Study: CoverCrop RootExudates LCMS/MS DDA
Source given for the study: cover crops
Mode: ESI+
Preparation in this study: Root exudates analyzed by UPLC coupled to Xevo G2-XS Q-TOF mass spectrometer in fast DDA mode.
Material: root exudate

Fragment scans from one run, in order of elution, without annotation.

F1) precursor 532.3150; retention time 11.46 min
**8 to 33%** 189.162 / 490.126 / 514.590 / 205.990 / 59.046 / 433.354 / 444.197 / 205.073 / 309.115 / 123.923 / 405.223 / 369.708 / 496.327 / 314.210 / 479.182 / 133.981
**over 33%** 532.308 / 491.168

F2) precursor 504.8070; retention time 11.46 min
**8 to 33%** 422.420 / 424.125 / 447.280 / 345.035 / 423.303 / 434.266
**over 33%** 159.123 / 423.287 / 489.359 / 455.134 / 72.080 / 489.484 / 199.083 / 351.156 / 488.044 / 236.145 / 238.150 / 294.327

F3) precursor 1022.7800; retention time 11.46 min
**up to 8%** 176.143 / 756.563 / 58.928 / 425.316 / 291.219 / 1006.777 / 542.411 / 256.820
**8 to 33%** 175.130 / 117.093 / 384.673 / 489.026 / 978.086 / 1005.753 / 524.285 / 407.297 / 465.347
**over 33%** 1022.766

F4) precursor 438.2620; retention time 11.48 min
**8 to 33%** 103.051 / 110.063 / 85.098 / 133.086 / 209.117 / 227.882
**over 33%** 235.179 / 397.133 / 220.100 / 327.119 / 399.173 / 398.204 / 151.113 / 355.194 / 285.170 / 210.088 / 327.160 / 174.032

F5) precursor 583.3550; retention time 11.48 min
**8 to 33%** 547.365 / 177.167 / 179.142 / 443.742 / 223.151 / 327.208 / 547.868 / 103.042 / 165.129 / 473.198 / 177.127 / 225.163
**over 33%** 89.062 / 133.088 / 371.227 / 547.412 / 189.103 / 533.236

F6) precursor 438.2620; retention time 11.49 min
**8 to 33%** 438.260 / 181.022 / 114.961 / 257.133 / 347.283 / 364.403 / 375.175 / 395.115 / 133.088 / 89.065
**over 33%** 107.049 / 313.153 / 397.251 / 216.168 / 396.431 / 240.143 / 338.258 / 171.001

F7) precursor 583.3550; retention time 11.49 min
**over 33%** 569.389 / 177.116 / 567.473 / 272.130 / 133.089 / 228.135 / 237.164 / 252.185 / 285.275 / 363.259 / 414.863 / 117.092 / 175.094 / 383.239 / 89.056 / 439.922 / 443.140 / 89.061

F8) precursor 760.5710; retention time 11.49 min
**8 to 33%** 285.276 / 221.138 / 117.091 / 748.748 / 591.589 / 441.268 / 285.289 / 496.896 / 756.150 / 329.299 / 177.108 / 519.539
**over 33%** 133.085 / 743.570 / 743.542 / 760.561 / 523.432 / 89.059

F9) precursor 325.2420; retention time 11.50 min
**8 to 33%** 235.135 / 183.083 / 307.234 / 308.233 / 266.996 / 133.100 / 252.172 / 284.269 / 117.137 / 196.887 / 126.973 / 281.148 / 148.052 / 308.256
**over 33%** 285.103 / 284.299 / 285.112 / 284.284

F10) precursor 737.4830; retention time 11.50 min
**up to 8%** 207.180 / 576.387 / 140.162 / 519.298 / 677.503 / 459.305 / 647.353 / 616.341 / 215.140 / 504.460 / 614.889 / 696.950 / 233.178 / 625.125 / 441.039 / 589.301 / 611.508
**over 33%** 737.476

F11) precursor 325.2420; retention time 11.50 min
**8 to 33%** 285.308 / 187.043 / 200.142 / 265.117 / 293.143 / 207.147 / 284.308 / 320.237 / 131.089 / 268.216 / 117.073 / 74.064 / 123.121 / 308.319 / 107.083
**over 33%** 284.295 / 285.101 / 325.241

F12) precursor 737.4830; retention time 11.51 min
**up to 8%** 89.062 / 357.226 / 403.243 / 606.163 / 608.799 / 677.462 / 697.373 / 373.858 / 567.128 / 577.310
**8 to 33%** 724.382 / 656.966 / 278.085 / 101.070 / 715.396 / 405.362 / 234.159
**over 33%** 737.472

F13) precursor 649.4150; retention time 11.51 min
**8 to 33%** 481.058 / 613.442 / 325.241 / 156.052 / 277.132 / 492.236 / 590.445 / 600.401 / 602.347 / 209.078 / 484.251 / 526.840 / 564.369 / 612.089
**over 33%** 587.466 / 420.357 / 519.417 / 481.846

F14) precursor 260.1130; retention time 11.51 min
**8 to 33%** 246.116 / 91.061 / 67.055 / 118.928 / 178.973 / 225.861 / 176.101 / 203.134 / 254.047 / 141.006 / 245.108
**over 33%** 245.122 / 245.139 / 244.108 / 258.138 / 211.109

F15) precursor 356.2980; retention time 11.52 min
**8 to 33%** 155.085 / 228.870 / 304.213 / 339.223 / 90.973 / 244.178 / 256.852 / 328.276 / 121.109 / 315.230 / 130.074 / 181.102 / 276.288 / 255.869
**over 33%** 356.298 / 282.145 / 156.093 / 241.114

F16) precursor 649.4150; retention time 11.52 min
**up to 8%** 282.052 / 431.383 / 533.274 / 443.338 / 637.882 / 640.392 / 207.096 / 600.875 / 410.260 / 587.356 / 589.421 / 613.379 / 371.192
**8 to 33%** 575.809 / 383.250 / 511.151 / 336.236
**over 33%** 649.419

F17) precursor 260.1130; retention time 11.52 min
**8 to 33%** 245.112 / 219.060 / 77.041 / 122.098 / 91.053 / 244.108 / 171.033 / 203.042 / 102.049 / 150.968 / 141.007 / 146.060 / 158.061 / 174.127 / 215.112 / 243.096
**over 33%** 245.123 / 83.035

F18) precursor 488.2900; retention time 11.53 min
**over 33%** 441.337 / 331.103 / 312.745 / 216.079 / 101.059 / 144.069 / 303.155 / 266.212 / 479.054

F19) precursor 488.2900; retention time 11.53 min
**over 33%** 448.292 / 289.237 / 336.227 / 335.030 / 267.011 / 395.019 / 122.977 / 224.073 / 230.980 / 377.265 / 429.106 / 447.227 / 447.308 / 372.174 / 249.121 / 322.673 / 445.374 / 452.286

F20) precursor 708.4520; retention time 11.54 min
**up to 8%** 687.493 / 117.096 / 241.112 / 321.237 / 633.485 / 379.183 / 175.128 / 469.092 / 433.297 / 273.087 / 405.143 / 429.220 / 509.723 / 675.319 / 680.505 / 327.170 / 309.223
**over 33%** 708.463

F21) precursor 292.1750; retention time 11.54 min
**8 to 33%** 222.115 / 81.040 / 121.098 / 83.089
**over 33%** 208.116 / 220.123 / 234.135 / 277.094 / 236.142 / 236.150 / 105.075 / 277.149 / 99.092 / 277.191 / 154.907 / 276.101 / 278.101 / 222.132

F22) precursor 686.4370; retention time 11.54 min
**8 to 33%** 532.378 / 590.442 / 249.105 / 526.006 / 242.102 / 464.318 / 492.417 / 546.286 / 603.900 / 665.791
**over 33%** 177.112 / 161.122 / 593.284 / 598.401 / 89.059 / 565.405 / 291.787

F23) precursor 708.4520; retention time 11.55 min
**over 33%** 540.262 / 395.152 / 416.920 / 616.421 / 688.360 / 541.728 / 435.937 / 472.910 / 704.190 / 577.208 / 655.411 / 703.746 / 541.657 / 626.951 / 671.440 / 213.126 / 480.408 / 589.453

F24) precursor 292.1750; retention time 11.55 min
**8 to 33%** 177.094
**over 33%** 235.141 / 277.097 / 208.121 / 277.112 / 222.125 / 263.174 / 221.120 / 263.075 / 236.142 / 209.115 / 169.902 / 276.087 / 202.059 / 129.010 / 91.056 / 237.150 / 249.146

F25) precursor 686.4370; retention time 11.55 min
**up to 8%** 348.962 / 637.286 / 673.626 / 570.381 / 333.009 / 183.104 / 487.748 / 572.101 / 646.928 / 115.074 / 540.843 / 557.060 / 548.314 / 103.072 / 338.230 / 371.230 / 629.311
**over 33%** 686.446

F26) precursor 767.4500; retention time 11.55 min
**up to 8%** 562.759 / 677.669 / 245.088 / 441.207 / 737.402 / 460.103 / 405.209
**over 33%** 767.460

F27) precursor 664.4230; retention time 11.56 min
**over 33%** 215.907 / 640.364 / 407.313 / 201.088 / 394.787 / 519.328 / 612.592 / 343.068 / 452.347 / 552.337 / 588.419 / 351.770 / 617.395 / 659.865 / 437.258 / 301.164 / 579.637 / 117.090

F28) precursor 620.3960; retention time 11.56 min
**over 33%** 311.154 / 389.272 / 617.962 / 388.824 / 413.231 / 133.100 / 146.096 / 145.124 / 375.122 / 407.222 / 478.345 / 418.197 / 515.910 / 117.092 / 175.139 / 348.289 / 91.056 / 373.260

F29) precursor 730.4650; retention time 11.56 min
**8 to 33%** 590.543 / 724.136 / 227.121 / 428.117 / 457.771 / 590.514
**over 33%** 173.153 / 89.064 / 259.163 / 598.487 / 589.504 / 701.320 / 688.450 / 302.109 / 137.133 / 257.249 / 556.210 / 589.529

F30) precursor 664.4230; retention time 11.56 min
**over 33%** 641.434 / 630.339 / 435.315 / 560.943 / 263.832 / 445.168 / 510.822 / 218.918 / 357.224 / 637.331 / 443.733 / 323.842 / 479.779 / 545.076 / 374.416 / 629.378 / 410.743 / 487.139

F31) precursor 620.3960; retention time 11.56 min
**8 to 33%** 321.247 / 428.188 / 519.268 / 585.713 / 600.351 / 250.171 / 257.133
**over 33%** 457.986 / 579.348 / 186.125 / 508.127 / 562.536 / 585.809 / 221.039 / 602.379 / 308.822 / 357.104 / 387.202

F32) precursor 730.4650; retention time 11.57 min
**up to 8%** 663.687 / 713.379 / 419.202 / 544.633 / 323.057 / 393.137 / 633.474 / 325.271 / 626.369 / 287.736 / 530.755 / 541.676 / 585.295 / 662.820 / 701.740 / 243.122
**8 to 33%** 589.531
**over 33%** 730.468

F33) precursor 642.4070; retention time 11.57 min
**over 33%** 180.076 / 604.227 / 233.173 / 109.086 / 442.996 / 598.810 / 460.369 / 586.201 / 498.665 / 550.174 / 585.333 / 236.075 / 625.466 / 351.254 / 89.064 / 526.334 / 191.125 / 245.171

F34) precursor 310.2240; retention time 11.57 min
**8 to 33%** 95.085 / 241.124 / 269.223 / 105.070 / 296.142 / 147.082 / 194.059 / 184.115 / 124.971 / 226.154 / 156.980 / 192.034
**over 33%** 295.241 / 269.255 / 215.101 / 171.108 / 196.116 / 217.172

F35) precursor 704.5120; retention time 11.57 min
**up to 8%** 205.089 / 208.140 / 337.241
**8 to 33%** 563.488
**over 33%** 563.506 / 564.509

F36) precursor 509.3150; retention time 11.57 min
**8 to 33%** 319.175 / 313.194 / 428.087 / 480.819 / 305.169 / 144.073 / 385.170 / 149.021 / 200.193 / 337.198 / 413.280 / 101.118 / 313.283 / 173.055 / 293.210 / 337.209
**over 33%** 509.321 / 313.276

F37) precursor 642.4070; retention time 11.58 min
**over 33%** 284.058 / 525.349 / 283.033 / 509.358 / 597.365 / 222.197 / 317.093 / 341.704 / 487.375 / 263.087 / 382.856 / 476.272 / 367.062 / 436.971 / 563.361 / 370.320 / 544.688 / 624.807

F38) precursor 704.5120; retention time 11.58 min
**up to 8%** 586.315 / 505.302
**8 to 33%** 563.532 / 117.094 / 274.933
**over 33%** 563.502 / 564.508

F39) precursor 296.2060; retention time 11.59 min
**over 33%** 202.065 / 127.043 / 133.069 / 184.115 / 281.226 / 171.108 / 269.203 / 178.124 / 91.054 / 268.110 / 143.091 / 254.106 / 256.254 / 186.130 / 192.071 / 253.186 / 93.069 / 210.140

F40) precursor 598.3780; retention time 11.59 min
**8 to 33%** 210.110 / 513.321 / 293.139 / 249.078 / 562.615 / 82.949 / 117.097 / 166.928 / 425.424 / 531.213 / 470.179 / 428.055 / 302.124 / 517.038 / 271.184 / 512.190 / 412.105
**over 33%** 598.376

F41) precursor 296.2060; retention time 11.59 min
**8 to 33%** 212.058 / 213.144 / 221.192
**over 33%** 253.104 / 266.160 / 211.147 / 108.060 / 256.263 / 199.975 / 266.103 / 105.069 / 158.097 / 183.034 / 256.274 / 184.112 / 210.134 / 278.280 / 171.084

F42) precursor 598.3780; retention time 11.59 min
**over 33%** 233.183 / 427.212 / 494.248 / 541.329 / 335.230 / 587.086 / 373.139 / 484.088 / 145.125 / 324.181 / 464.219 / 593.684 / 177.100 / 117.092 / 182.090 / 317.160 / 494.032 / 416.391

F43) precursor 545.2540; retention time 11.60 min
**8 to 33%** 319.222 / 133.094 / 418.788 / 401.275 / 504.060 / 341.213 / 528.978 / 504.325
**over 33%** 428.280 / 528.371 / 446.288 / 400.285 / 496.346 / 355.260 / 371.175 / 326.208 / 465.323 / 264.163

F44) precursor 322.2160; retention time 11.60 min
**over 33%** 322.216 / 237.154 / 239.140 / 281.056 / 263.130 / 251.213 / 207.132 / 107.072 / 223.117 / 268.213 / 286.220 / 252.146 / 223.125 / 109.084 / 134.092 / 183.088 / 189.041 / 178.096

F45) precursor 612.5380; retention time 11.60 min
**up to 8%** 284.264 / 259.073 / 590.876 / 284.276 / 159.116 / 481.336 / 256.253 / 297.151 / 318.096 / 576.287 / 573.286
**8 to 33%** 256.233 / 545.275 / 572.132
**over 33%** 283.265 / 255.231 / 255.243

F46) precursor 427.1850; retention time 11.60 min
**8 to 33%** 174.026 / 215.102 / 260.129 / 324.328 / 237.167 / 368.304
**over 33%** 387.221 / 206.041 / 387.265 / 381.207 / 302.185 / 176.043 / 302.146 / 315.148 / 332.229 / 233.181 / 142.937 / 256.273

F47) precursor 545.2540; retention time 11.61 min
**8 to 33%** 373.321 / 429.275 / 141.022 / 400.299 / 496.257 / 499.461 / 429.217 / 483.353 / 504.319 / 531.273 / 294.127 / 361.224 / 142.944 / 505.297 / 427.214
**over 33%** 528.377 / 446.288 / 463.193

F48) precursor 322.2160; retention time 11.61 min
**over 33%** 134.090 / 135.113 / 133.107 / 222.134 / 183.120 / 293.127 / 221.165 / 228.089 / 211.139 / 222.003 / 322.219 / 128.061 / 202.167 / 282.228 / 163.112 / 177.068 / 197.041 / 235.127

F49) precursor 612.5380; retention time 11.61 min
**up to 8%** 284.264 / 389.039 / 446.206 / 227.210 / 225.149 / 267.081
**8 to 33%** 612.537 / 238.822 / 224.171 / 256.235 / 545.276 / 284.273 / 387.227 / 380.289
**over 33%** 255.238 / 283.270 / 255.228 / 283.257

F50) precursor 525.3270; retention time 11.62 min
**8 to 33%** 327.196 / 496.815 / 289.172 / 394.222 / 499.421
**over 33%** 446.179 / 427.210 / 133.088 / 479.234 / 196.872 / 475.299 / 225.056 / 121.110 / 327.215 / 486.197 / 361.299 / 458.308 / 481.289

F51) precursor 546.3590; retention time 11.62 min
**8 to 33%** 245.089 / 373.275 / 528.343 / 529.076 / 179.043 / 305.153 / 487.275 / 258.839 / 277.065 / 281.228 / 428.246
**over 33%** 446.297 / 401.266 / 446.282 / 528.378 / 447.294 / 506.286 / 345.250

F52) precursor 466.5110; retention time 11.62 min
**8 to 33%** 385.178 / 427.193 / 425.340 / 425.247 / 449.332 / 375.234 / 133.085 / 408.307 / 448.311 / 124.050 / 150.069 / 384.268 / 407.189 / 425.006 / 425.355 / 438.284 / 443.526
**over 33%** 427.216

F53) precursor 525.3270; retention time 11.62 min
**8 to 33%** 341.220 / 467.321 / 485.277 / 177.103 / 278.221 / 474.300
**over 33%** 133.084 / 110.036 / 518.715 / 222.997 / 89.066 / 484.295 / 370.119 / 409.751 / 447.666

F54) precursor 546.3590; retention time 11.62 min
**8 to 33%** 494.328 / 446.183 / 528.391 / 109.106 / 506.287 / 428.212 / 441.320 / 153.075 / 243.117 / 269.096
**over 33%** 446.287 / 528.375 / 347.259 / 269.186 / 401.273 / 473.356 / 546.361 / 529.369

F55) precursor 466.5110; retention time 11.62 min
**8 to 33%** 385.222 / 425.183 / 238.197 / 291.116 / 385.167 / 318.208 / 325.133 / 101.058 / 267.087 / 273.142 / 337.205 / 338.216 / 59.063 / 380.166 / 426.205
**over 33%** 427.211 / 426.259 / 385.183

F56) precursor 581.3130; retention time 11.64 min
**8 to 33%** 145.103
**over 33%** 558.375 / 291.166 / 506.345 / 89.061 / 437.228 / 305.118 / 437.164 / 323.072 / 541.535 / 113.065 / 107.974 / 303.235 / 447.804 / 459.173 / 508.697 / 263.106 / 295.192

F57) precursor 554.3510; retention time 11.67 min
**8 to 33%** 349.038 / 400.366 / 470.153 / 513.329 / 257.035 / 304.192 / 383.068
**over 33%** 485.435 / 266.939 / 509.261 / 59.052 / 401.293 / 429.217 / 429.121 / 273.163 / 309.323 / 460.383 / 434.268

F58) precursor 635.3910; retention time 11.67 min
**over 33%** 279.161 / 372.168 / 371.173 / 598.901 / 330.832 / 348.241 / 231.079 / 233.176 / 588.500 / 594.202 / 599.398 / 335.216 / 618.414 / 281.064 / 359.172 / 524.382 / 589.317 / 608.390

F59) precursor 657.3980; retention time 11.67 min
**8 to 33%** 459.273 / 177.123 / 285.267 / 473.014 / 133.081 / 317.129 / 621.414 / 375.222 / 636.346 / 220.117 / 229.101 / 554.362 / 238.145 / 369.161 / 618.339 / 234.966 / 238.125
**over 33%** 657.394

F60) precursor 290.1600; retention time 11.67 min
**8 to 33%** 246.114 / 233.123 / 81.071 / 149.110 / 247.129 / 194.100 / 133.080 / 203.053 / 203.167 / 262.112 / 91.045 / 248.137
**over 33%** 208.124 / 221.128 / 258.142 / 275.151 / 261.156 / 275.171
